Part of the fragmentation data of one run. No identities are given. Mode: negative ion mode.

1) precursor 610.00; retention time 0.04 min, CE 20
(344.89,407),
(356.90,271),
(357.90,296),
(362.05,481),
(366.00,826),
(376.93,259),
(379.91,197),
(381.94,284),
(387.91,222),
(406.00,419),
(425.97,555),
(444.08,222),
(463.89,197),
(530.05,259),
(559.05,259),
(569.97,296),
(573.75,222),
(609.92,999)

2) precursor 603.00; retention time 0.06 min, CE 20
(307.10,305),
(317.00,474),
(340.99,288),
(359.03,322),
(361.01,305),
(374.89,339),
(394.90,559),
(397.01,279),
(408.92,237),
(418.97,525),
(438.93,313),
(458.93,296),
(478.91,432),
(502.92,237),
(523.00,821),
(542.90,245),
(582.91,457),
(602.92,999)

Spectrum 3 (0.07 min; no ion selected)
(447.14,999)

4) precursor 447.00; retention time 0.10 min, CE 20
(283.01,122),
(303.05,353),
(304.99,81),
(307.00,79),
(321.00,123),
(323.00,295),
(327.01,83),
(338.95,95),
(342.93,102),
(346.95,358),
(362.96,82),
(366.98,177),
(382.94,95),
(386.95,247),
(406.92,258),
(426.94,316),
(428.95,89),
(446.93,999)

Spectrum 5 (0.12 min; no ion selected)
(416.00,999),
(560.75,999)

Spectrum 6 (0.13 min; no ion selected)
(406.50,999)

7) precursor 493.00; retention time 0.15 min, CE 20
(183.03,111),
(301.00,149),
(309.00,328),
(329.03,331),
(350.90,132),
(368.95,249),
(372.95,161),
(384.94,138),
(388.98,117),
(392.98,176),
(404.93,135),
(409.11,135),
(432.94,305),
(434.90,129),
(452.89,170),
(472.93,337),
(474.90,167),
(492.85,999)

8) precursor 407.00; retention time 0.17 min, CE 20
(210.96,70),
(239.05,84),
(255.00,117),
(274.88,463),
(282.99,117),
(292.88,648),
(293.41,103),
(307.03,105),
(310.89,826),
(320.99,96),
(322.95,70),
(326.95,119),
(346.99,117),
(366.99,346),
(370.91,94),
(386.94,332),
(388.90,307),
(406.90,999)

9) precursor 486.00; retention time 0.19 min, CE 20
(114.06,238),
(268.97,333),
(296.03,285),
(301.95,642),
(316.90,380),
(341.98,214),
(360.00,285),
(379.91,238),
(388.88,333),
(389.81,999),
(400.00,214),
(405.90,547),
(425.87,333),
(445.96,500),
(465.91,642),
(467.92,571),
(485.92,262),
(486.13,357)

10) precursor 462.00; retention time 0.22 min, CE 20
(205.00,182),
(225.03,163),
(233.05,121),
(289.06,220),
(297.98,261),
(309.99,132),
(317.91,246),
(334.05,114),
(337.94,148),
(357.99,227),
(375.93,155),
(382.01,269),
(393.74,223),
(401.98,125),
(417.95,117),
(421.91,238),
(441.96,265),
(461.95,999)

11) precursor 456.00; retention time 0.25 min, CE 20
(153.05,72),
(199.11,91),
(215.18,115),
(283.00,131),
(312.00,172),
(323.93,69),
(332.01,162),
(332.37,78),
(336.00,172),
(353.97,140),
(366.97,69),
(371.98,87),
(387.89,91),
(395.97,184),
(415.98,293),
(435.95,219),
(437.74,115),
(455.93,999)

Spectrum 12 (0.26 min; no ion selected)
(722.25,999)

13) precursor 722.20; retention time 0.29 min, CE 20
(302.02,726),
(308.15,545),
(335.02,545),
(369.05,605),
(425.05,726),
(453.92,848),
(484.91,545),
(507.90,545),
(515.95,484),
(517.94,666),
(557.93,636),
(561.88,484),
(581.88,484),
(617.90,726),
(641.93,636),
(658.65,666),
(702.03,605),
(721.85,999)

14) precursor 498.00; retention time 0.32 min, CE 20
(220.97,108),
(314.06,155),
(325.16,377),
(327.97,87),
(330.06,141),
(333.98,118),
(334.27,108),
(354.00,158),
(389.98,205),
(394.10,131),
(413.86,91),
(417.96,175),
(437.87,165),
(453.88,84),
(457.90,303),
(477.92,259),
(480.05,141),
(497.98,999)

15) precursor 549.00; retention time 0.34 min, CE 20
(316.95,275),
(322.96,136),
(340.94,140),
(345.01,283),
(354.99,234),
(356.99,136),
(361.04,419),
(362.94,128),
(364.95,302),
(384.98,332),
(408.92,136),
(428.93,264),
(464.92,147),
(468.94,320),
(488.93,211),
(508.90,204),
(528.94,287),
(548.90,999)

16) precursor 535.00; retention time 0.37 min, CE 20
(305.02,126),
(318.96,119),
(330.99,173),
(345.03,122),
(350.99,163),
(362.94,170),
(370.96,371),
(390.97,284),
(394.95,112),
(410.92,233),
(414.95,164),
(434.92,222),
(454.92,325),
(474.94,200),
(494.90,263),
(514.93,310),
(516.93,149),
(534.90,999)

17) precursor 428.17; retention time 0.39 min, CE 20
(143.02,214),
(159.00,238),
(162.98,547),
(168.97,523),
(170.96,333),
(173.05,571),
(198.10,285),
(236.99,238),
(284.05,190),
(304.06,523),
(325.98,380),
(329.92,214),
(348.09,595),
(367.99,619),
(387.98,761),
(407.90,357),
(427.92,999),
(428.12,380)

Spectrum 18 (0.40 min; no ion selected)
(498.50,999)

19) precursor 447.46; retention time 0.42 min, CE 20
(175.12,444),
(186.13,370),
(191.25,999),
(214.07,444),
(243.07,518),
(277.13,555),
(303.04,777),
(311.09,518),
(321.96,518),
(322.93,370),
(343.09,740),
(344.98,370),
(346.95,777),
(365.80,555),
(386.98,407),
(406.99,407),
(426.98,592),
(427.97,814)

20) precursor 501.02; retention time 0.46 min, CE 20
(317.00,442),
(318.94,223),
(337.02,352),
(341.03,184),
(349.00,180),
(352.90,227),
(356.95,532),
(361.01,197),
(376.94,244),
(392.91,159),
(396.97,189),
(400.90,347),
(420.93,321),
(432.99,180),
(460.95,450),
(480.96,330),
(482.94,219),
(500.90,999)

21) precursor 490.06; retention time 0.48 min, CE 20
(215.10,100),
(299.97,114),
(306.04,89),
(309.92,92),
(317.02,103),
(333.99,92),
(346.01,112),
(358.99,117),
(365.95,179),
(375.86,117),
(389.94,159),
(425.80,89),
(429.92,212),
(449.96,179),
(469.91,92),
(470.09,103),
(471.90,87),
(489.92,999)

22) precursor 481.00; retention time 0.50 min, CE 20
(311.10,187),
(316.97,411),
(319.02,125),
(321.06,177),
(327.04,161),
(332.91,125),
(337.05,208),
(344.95,135),
(353.04,182),
(356.91,370),
(376.94,286),
(380.94,151),
(400.97,401),
(412.86,307),
(420.94,297),
(440.87,307),
(460.90,437),
(480.90,999)

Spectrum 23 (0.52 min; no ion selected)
(457.00,999)

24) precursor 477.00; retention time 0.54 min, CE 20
(309.04,150),
(313.01,314),
(328.97,145),
(330.99,131),
(332.97,238),
(353.00,243),
(356.96,163),
(368.98,123),
(372.96,180),
(376.95,338),
(396.94,257),
(408.95,122),
(412.82,336),
(416.97,342),
(436.89,230),
(456.89,480),
(458.96,200),
(476.95,999)

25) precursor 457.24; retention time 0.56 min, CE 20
(304.99,93),
(313.03,154),
(327.20,72),
(331.10,72),
(332.93,132),
(337.01,104),
(344.99,70),
(350.95,72),
(352.92,74),
(356.95,115),
(368.94,74),
(370.97,106),
(376.96,124),
(396.94,263),
(416.91,261),
(436.92,291),
(438.89,89),
(456.91,999)

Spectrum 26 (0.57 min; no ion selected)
(446.50,999),
(469.50,999)

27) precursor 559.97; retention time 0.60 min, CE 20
(243.05,240),
(283.03,370),
(307.00,250),
(312.04,240),
(318.05,268),
(329.95,240),
(331.99,259),
(345.05,268),
(351.99,259),
(367.96,379),
(377.95,278),
(395.95,416),
(415.94,351),
(432.09,389),
(459.90,389),
(513.70,398),
(539.95,351),
(559.92,999)

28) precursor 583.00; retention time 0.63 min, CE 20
(305.06,226),
(311.04,228),
(319.03,186),
(335.03,249),
(355.05,196),
(358.96,329),
(378.95,555),
(398.94,512),
(418.93,552),
(438.91,364),
(462.90,211),
(482.94,176),
(498.86,171),
(502.97,259),
(522.89,412),
(542.92,251),
(562.99,253),
(582.90,999)

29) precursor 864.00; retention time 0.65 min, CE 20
(364.95,319),
(411.95,701),
(413.10,255),
(469.95,191),
(475.91,255),
(526.89,340),
(548.00,255),
(559.89,510),
(573.95,234),
(589.87,468),
(611.90,255),
(620.05,191),
(699.99,999),
(719.88,361),
(723.81,298),
(744.01,617),
(843.99,298),
(863.89,319)

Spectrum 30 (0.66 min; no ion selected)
(433.18,999),
(456.71,599)

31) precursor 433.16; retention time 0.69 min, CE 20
(172.10,988),
(214.14,999),
(268.96,78),
(288.95,82),
(306.93,80),
(308.98,342),
(313.06,89),
(322.92,82),
(328.95,209),
(333.00,99),
(344.94,93),
(349.00,131),
(353.02,247),
(372.97,296),
(392.93,281),
(412.94,302),
(414.79,237),
(432.93,767)

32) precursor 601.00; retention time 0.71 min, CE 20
(305.00,225),
(324.94,175),
(340.94,241),
(352.95,210),
(356.98,381),
(367.03,210),
(370.94,214),
(376.95,291),
(396.91,346),
(416.95,544),
(434.92,225),
(436.90,303),
(476.92,183),
(500.87,299),
(520.90,198),
(560.93,210),
(580.90,295),
(600.91,999)

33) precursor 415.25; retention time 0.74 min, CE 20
(217.02,88),
(231.00,73),
(250.99,95),
(271.00,78),
(290.98,112),
(306.97,94),
(308.99,132),
(311.04,169),
(314.98,176),
(326.99,73),
(328.97,78),
(330.97,155),
(334.98,271),
(354.96,310),
(374.94,348),
(394.95,448),
(396.91,194),
(414.96,999)

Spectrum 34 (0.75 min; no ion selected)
(405.80,999)

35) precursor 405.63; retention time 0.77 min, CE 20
(172.13,168),
(186.11,261),
(189.09,74),
(233.04,379),
(241.98,74),
(262.00,87),
(299.15,112),
(306.10,93),
(318.01,242),
(321.00,93),
(322.00,130),
(326.00,223),
(345.94,130),
(365.04,112),
(366.04,316),
(366.32,87),
(405.67,74),
(405.91,999)

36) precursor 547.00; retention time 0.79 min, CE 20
(314.97,286),
(322.94,229),
(335.04,250),
(340.99,203),
(342.97,260),
(355.01,229),
(357.06,255),
(360.94,224),
(362.98,510),
(380.93,234),
(382.95,489),
(402.92,364),
(422.92,302),
(431.01,213),
(486.92,364),
(506.88,270),
(526.94,609),
(546.91,999)

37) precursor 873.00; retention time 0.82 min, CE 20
(303.05,326),
(385.15,489),
(398.98,306),
(406.90,367),
(411.00,775),
(444.97,489),
(446.92,469),
(465.03,285),
(511.00,449),
(516.98,285),
(535.91,306),
(582.82,449),
(600.91,285),
(628.86,449),
(648.84,428),
(650.81,754),
(728.91,530),
(872.88,999)

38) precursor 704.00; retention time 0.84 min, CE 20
(341.06,458),
(346.93,278),
(383.99,305),
(399.05,416),
(418.03,389),
(453.90,430),
(457.95,416),
(469.98,416),
(479.98,430),
(499.95,472),
(517.96,264),
(519.96,458),
(550.72,333),
(583.91,389),
(599.85,569),
(624.41,347),
(683.91,291),
(703.93,999)

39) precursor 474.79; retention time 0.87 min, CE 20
(145.07,117),
(214.18,214),
(311.00,166),
(322.95,102),
(324.96,127),
(348.97,180),
(368.92,146),
(370.90,112),
(371.30,102),
(374.93,127),
(394.95,219),
(407.01,127),
(414.89,239),
(415.04,278),
(434.90,385),
(454.97,443),
(456.82,263),
(474.94,999)

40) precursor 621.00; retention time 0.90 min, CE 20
(350.96,257),
(356.95,257),
(390.99,228),
(397.00,228),
(412.95,371),
(431.10,200),
(432.97,276),
(437.03,571),
(452.98,342),
(455.02,276),
(456.99,247),
(474.95,342),
(476.96,209),
(520.95,419),
(540.91,323),
(580.94,314),
(600.85,704),
(620.95,999)

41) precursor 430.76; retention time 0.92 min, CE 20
(266.95,121),
(286.98,119),
(298.97,74),
(303.00,93),
(307.01,247),
(309.07,84),
(327.00,125),
(330.98,85),
(342.91,77),
(350.96,272),
(362.97,80),
(364.97,76),
(370.95,201),
(383.00,76),
(390.94,353),
(410.92,345),
(412.77,999),
(430.93,879)

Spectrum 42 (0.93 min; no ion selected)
(406.42,999),
(539.71,333)

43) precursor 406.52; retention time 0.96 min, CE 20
(261.04,71),
(274.87,690),
(292.89,999),
(300.94,60),
(303.01,109),
(306.97,129),
(310.92,708),
(314.95,63),
(319.05,69),
(322.98,71),
(326.99,141),
(342.97,96),
(346.95,219),
(366.99,281),
(370.86,102),
(386.95,295),
(388.89,292),
(406.91,993)

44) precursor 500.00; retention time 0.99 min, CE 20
(172.17,187),
(243.01,999),
(308.03,169),
(318.13,242),
(335.98,205),
(348.10,137),
(360.00,132),
(374.04,187),
(374.94,173),
(375.99,356),
(395.91,128),
(413.82,155),
(419.97,164),
(439.94,329),
(459.95,461),
(479.96,237),
(481.90,141),
(499.94,981)

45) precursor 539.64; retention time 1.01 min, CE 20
(298.04,110),
(303.07,135),
(306.95,129),
(329.95,147),
(343.90,239),
(351.94,123),
(379.98,98),
(395.95,233),
(413.85,239),
(419.98,221),
(459.91,159),
(471.08,110),
(471.75,110),
(480.01,362),
(493.64,221),
(499.05,110),
(521.74,270),
(539.91,999)

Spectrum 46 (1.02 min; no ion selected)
(687.25,999)

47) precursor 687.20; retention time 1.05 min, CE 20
(309.00,293),
(330.99,201),
(334.96,220),
(379.00,212),
(394.97,312),
(414.92,228),
(416.97,197),
(454.89,204),
(458.90,204),
(462.98,185),
(482.90,444),
(502.98,540),
(542.93,224),
(562.96,177),
(566.88,274),
(586.89,374),
(646.94,189),
(686.91,999)

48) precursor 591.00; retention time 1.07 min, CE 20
(323.10,250),
(336.90,450),
(360.97,316),
(366.94,225),
(373.01,225),
(380.96,225),
(386.95,216),
(406.98,433),
(410.95,283),
(422.93,250),
(446.88,216),
(448.98,275),
(485.00,225),
(510.99,341),
(530.88,216),
(570.89,416),
(572.91,541),
(590.97,999)

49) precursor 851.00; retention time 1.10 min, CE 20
(303.05,230),
(323.11,259),
(363.00,230),
(368.96,251),
(444.93,238),
(482.92,468),
(526.92,314),
(540.96,503),
(572.89,272),
(580.92,398),
(606.82,307),
(626.89,251),
(646.90,307),
(706.91,230),
(792.81,259),
(810.83,230),
(830.86,328),
(850.84,999)

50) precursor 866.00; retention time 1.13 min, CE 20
(323.00,222),
(341.95,222),
(360.94,222),
(473.98,222),
(484.89,361),
(497.99,500),
(501.00,333),
(513.95,444),
(529.89,999),
(546.91,250),
(553.98,333),
(601.87,222),
(617.92,222),
(630.86,888),
(662.85,222),
(664.80,333),
(783.83,278),
(805.74,250)

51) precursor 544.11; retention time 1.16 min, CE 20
(267.01,176),
(322.04,141),
(335.96,223),
(359.98,212),
(377.94,188),
(380.00,259),
(382.11,282),
(391.97,165),
(398.09,141),
(400.06,247),
(424.04,364),
(437.95,247),
(443.91,212),
(463.91,423),
(503.94,329),
(523.91,212),
(525.93,341),
(543.96,999)

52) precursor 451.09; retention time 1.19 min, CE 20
(193.01,106),
(242.98,121),
(269.09,115),
(298.98,235),
(306.99,477),
(319.00,117),
(326.99,344),
(330.97,170),
(343.00,137),
(346.97,360),
(351.00,197),
(366.93,147),
(370.99,274),
(390.94,438),
(410.94,307),
(414.78,178),
(430.92,454),
(450.92,999)

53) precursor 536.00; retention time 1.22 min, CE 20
(259.01,144),
(298.92,172),
(304.06,474),
(316.00,151),
(322.15,194),
(332.06,165),
(363.12,165),
(369.94,165),
(371.93,338),
(391.93,208),
(411.99,259),
(425.83,187),
(435.90,165),
(451.85,280),
(455.93,388),
(476.00,172),
(495.93,266),
(535.92,999)

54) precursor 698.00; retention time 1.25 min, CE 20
(311.91,309),
(341.10,309),
(346.05,476),
(349.96,428),
(362.97,285),
(381.02,333),
(389.95,285),
(401.04,285),
(419.93,238),
(427.98,285),
(453.93,523),
(493.96,595),
(545.46,571),
(553.91,999),
(617.89,500),
(677.97,547),
(679.96,285),
(697.84,357)

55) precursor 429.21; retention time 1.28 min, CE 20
(171.01,81),
(232.95,71),
(245.05,90),
(301.00,110),
(303.00,147),
(305.01,182),
(308.96,82),
(322.96,85),
(324.99,153),
(329.02,189),
(340.98,132),
(348.98,130),
(365.03,87),
(368.94,314),
(388.95,315),
(390.92,81),
(408.93,271),
(428.94,999)

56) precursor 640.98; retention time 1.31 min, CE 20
(328.96,187),
(372.99,227),
(390.91,170),
(392.99,363),
(400.98,295),
(412.99,182),
(430.82,329),
(437.02,238),
(439.00,170),
(448.76,443),
(454.97,278),
(456.94,261),
(478.95,199),
(560.96,290),
(580.91,295),
(600.91,261),
(620.91,358),
(640.88,999)

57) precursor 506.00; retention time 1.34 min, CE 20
(187.00,247),
(189.05,143),
(207.04,147),
(341.01,139),
(342.00,293),
(358.00,158),
(362.06,247),
(397.91,131),
(400.04,162),
(402.13,123),
(405.93,154),
(425.96,301),
(445.92,166),
(465.94,131),
(466.65,127),
(485.99,336),
(487.78,116),
(505.92,999)

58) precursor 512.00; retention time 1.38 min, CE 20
(172.10,215),
(255.05,177),
(267.10,252),
(297.18,313),
(304.12,140),
(319.93,177),
(339.14,168),
(348.00,163),
(365.95,131),
(370.85,140),
(388.04,177),
(428.90,154),
(431.91,205),
(451.95,238),
(471.94,177),
(491.89,247),
(493.71,187),
(511.98,999)

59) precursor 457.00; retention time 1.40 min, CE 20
(307.03,96),
(309.03,137),
(313.07,163),
(329.00,165),
(331.06,89),
(333.00,140),
(336.94,168),
(348.99,81),
(352.96,260),
(356.96,195),
(368.94,105),
(376.98,226),
(393.00,79),
(396.97,400),
(416.91,346),
(436.93,241),
(438.93,150),
(456.93,999)

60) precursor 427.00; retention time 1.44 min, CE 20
(275.05,75),
(282.96,64),
(302.99,170),
(307.01,90),
(318.99,146),
(322.97,215),
(326.97,102),
(339.00,68),
(340.95,153),
(342.99,115),
(346.93,242),
(352.83,90),
(366.99,255),
(386.93,260),
(406.94,350),
(408.91,68),
(426.93,999),
(427.39,72)

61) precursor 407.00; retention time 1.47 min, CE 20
(215.02,108),
(274.88,412),
(283.06,81),
(292.89,629),
(307.02,203),
(310.91,681),
(320.97,58),
(323.13,50),
(326.96,70),
(338.94,81),
(346.96,126),
(360.91,108),
(366.96,277),
(370.90,81),
(386.91,186),
(387.24,64),
(388.89,302),
(406.92,999)

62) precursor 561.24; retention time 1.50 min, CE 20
(333.01,155),
(337.00,156),
(344.94,185),
(351.04,151),
(356.96,448),
(372.98,176),
(377.00,361),
(396.97,234),
(416.94,228),
(436.94,191),
(440.90,342),
(456.90,164),
(460.94,205),
(480.89,178),
(500.90,216),
(520.89,317),
(540.90,327),
(560.92,999)

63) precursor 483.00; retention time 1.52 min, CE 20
(210.89,202),
(311.05,146),
(317.01,110),
(318.98,299),
(331.01,114),
(338.97,355),
(342.95,112),
(356.97,135),
(358.98,236),
(363.09,128),
(382.96,207),
(396.93,119),
(398.94,115),
(402.95,245),
(422.97,206),
(442.91,400),
(462.94,399),
(482.92,999)

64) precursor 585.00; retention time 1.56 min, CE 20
(313.04,155),
(328.97,186),
(333.03,130),
(334.97,124),
(342.99,124),
(380.95,189),
(400.94,150),
(404.94,121),
(412.97,229),
(420.93,119),
(424.99,192),
(440.97,138),
(444.86,150),
(484.92,265),
(524.92,330),
(544.93,198),
(564.95,341),
(584.91,999)

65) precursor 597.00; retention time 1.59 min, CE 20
(208.85,363),
(266.90,304),
(324.95,180),
(343.07,156),
(345.04,203),
(372.92,195),
(392.94,258),
(394.95,164),
(402.94,211),
(413.00,277),
(420.96,215),
(452.89,199),
(472.95,160),
(492.98,261),
(536.86,254),
(556.86,156),
(578.88,261),
(596.92,999)

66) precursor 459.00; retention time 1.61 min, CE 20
(103.08,130),
(214.81,62),
(270.89,123),
(272.82,107),
(282.99,91),
(304.95,71),
(312.91,140),
(351.05,78),
(352.96,126),
(354.95,136),
(359.02,107),
(373.04,130),
(378.94,146),
(398.98,380),
(418.93,230),
(430.97,78),
(438.92,513),
(458.92,999)

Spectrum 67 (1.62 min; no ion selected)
(450.60,999)

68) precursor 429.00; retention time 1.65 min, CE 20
(157.00,77),
(169.05,72),
(213.98,133),
(261.12,97),
(303.02,151),
(305.02,170),
(308.97,108),
(321.00,97),
(323.02,160),
(324.96,82),
(328.96,101),
(340.94,181),
(349.01,169),
(368.96,448),
(380.90,90),
(388.93,313),
(408.95,296),
(428.94,999)

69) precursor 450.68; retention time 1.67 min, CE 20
(200.16,185),
(233.04,163),
(304.98,159),
(307.01,599),
(317.00,170),
(323.00,233),
(326.96,292),
(343.02,166),
(344.95,222),
(346.98,226),
(351.01,185),
(360.95,296),
(370.91,204),
(390.91,204),
(410.97,303),
(430.90,799),
(432.93,159),
(450.91,999)

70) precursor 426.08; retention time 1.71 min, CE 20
(115.06,175),
(172.12,434),
(172.33,140),
(173.14,181),
(173.45,127),
(214.16,339),
(215.18,568),
(301.99,127),
(307.95,92),
(311.93,113),
(322.04,171),
(338.07,99),
(346.01,257),
(365.95,243),
(385.99,188),
(405.90,329),
(408.11,113),
(425.95,999)

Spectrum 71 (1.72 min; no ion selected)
(446.75,999)

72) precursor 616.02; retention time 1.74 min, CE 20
(301.02,333),
(323.09,200),
(351.04,250),
(367.90,383),
(372.01,100),
(375.99,100),
(404.00,133),
(423.03,200),
(431.97,233),
(447.96,216),
(451.90,266),
(476.35,150),
(535.98,233),
(555.86,166),
(571.98,200),
(596.00,200),
(615.96,999),
(616.20,283)

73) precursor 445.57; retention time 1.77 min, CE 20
(115.01,172),
(159.11,107),
(169.06,116),
(171.01,153),
(172.14,144),
(181.00,149),
(189.00,116),
(191.01,149),
(213.04,135),
(221.11,186),
(261.07,153),
(302.04,149),
(345.92,112),
(385.94,232),
(405.95,130),
(424.88,125),
(425.93,246),
(445.96,999)

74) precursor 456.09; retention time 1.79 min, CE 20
(104.16,328),
(139.13,93),
(197.12,100),
(219.09,285),
(311.94,171),
(318.06,214),
(326.08,114),
(331.95,243),
(349.91,78),
(351.97,193),
(372.00,114),
(375.91,86),
(376.10,86),
(382.09,128),
(396.08,157),
(436.04,271),
(438.04,271),
(455.94,999)

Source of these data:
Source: Mus musculus
Instrument: ABI Sciex 5500 QTrap
Sample: time: embryonic day 18.5; method: precursor scan 283, negative mode, C18; material: embryonic eye lens; genotype: Gpx4 knockout; sample source: Eye lens tissue
Title: Deficiency in glutathione peroxidase 4 (GPX4) results in abnormal lens development and newborn cataract
